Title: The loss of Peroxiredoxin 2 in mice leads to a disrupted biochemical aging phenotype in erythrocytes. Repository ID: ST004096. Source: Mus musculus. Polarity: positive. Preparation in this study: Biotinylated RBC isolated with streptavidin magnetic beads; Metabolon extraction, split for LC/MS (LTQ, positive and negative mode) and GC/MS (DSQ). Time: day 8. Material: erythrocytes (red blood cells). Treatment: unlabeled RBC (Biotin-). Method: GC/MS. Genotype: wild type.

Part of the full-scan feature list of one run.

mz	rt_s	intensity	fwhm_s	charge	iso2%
280.0	1071	8.1e4	3	-	-
72.1	1072	1.1e5	4	-	-
356.1	1072	7.5e4	2	-	-
115.1	1072	6.1e4	4	-	-
429.5	1072	1.2e5	2	-	-
71.3	1072	7.2e4	3	-	-
339.8	1072	8.0e4	2	-	-
490.2	1073	6.7e4	1	1	-
179.1	1073	6.1e4	2	-	-
220.4	1073	1.1e5	2	-	-
339.2	1073	6.3e4	2	-	-
344.3	1073	6.2e4	1	-	-
177.1	1073	1.0e5	2	-	-
194.1	1073	8.6e4	5	-	-
85.2	1074	6.4e4	2	-	-
163.0	1074	6.2e4	3	-	-
95.8	1074	2.1e5	2	-	-
326.0	1074	1.1e5	5	-	-
327.9	1074	7.5e4	2	-	-
176.1	1074	6.4e4	2	-	-
325.4	1074	8.4e4	2	-	-
253.1	1074	7.2e4	3	-	-
177.9	1074	6.4e4	2	-	-
204.4	1075	8.8e4	4	-	-
313.1	1075	6.9e4	1	-	-
206.1	1075	2.6e5	3	-	-
264.8	1075	6.8e4	2	-	-
222.2	1075	6.8e4	2	-	-
203.9	1075	7.2e4	2	-	-
280.5	1075	2.0e5	2	-	-
278.8	1076	8.1e4	2	-	-
205.2	1076	1.8e5	3	-	-
72.3	1076	1.8e5	4	-	-
179.1	1076	6.5e4	2	-	-
430.8	1076	6.1e4	2	-	-
131.1	1076	7.1e4	1	-	-
416.1	1076	6.9e4	2	-	-
163.0	1077	9.9e4	1	-	-
266.5	1077	8.5e4	3	-	-
148.0	1077	8.1e4	4	-	-
119.1	1077	9.4e4	4	-	-
177.2	1077	8.9e4	1	-	-
326.6	1077	1.2e5	4	-	-
356.1	1078	9.2e4	4	-	-
220.7	1078	1.1e5	3	-	-
340.4	1078	1.0e5	3	-	-
190.4	1079	7.6e4	2	-	-
91.1	1079	6.2e4	1	-	-
254.1	1079	7.9e4	1	-	-
415.1	1079	1.1e5	2	-	-
340.0	1080	9.5e4	2	-	-
251.1	1080	9.2e4	1	-	-
220.4	1080	6.9e4	1	-	-
313.2	1080	6.3e4	1	-	-
266.6	1081	1.2e5	2	-	-
145.4	1081	7.0e4	1	-	-
357.1	1081	8.4e4	3	-	-
194.1	1082	7.8e4	1	-	-
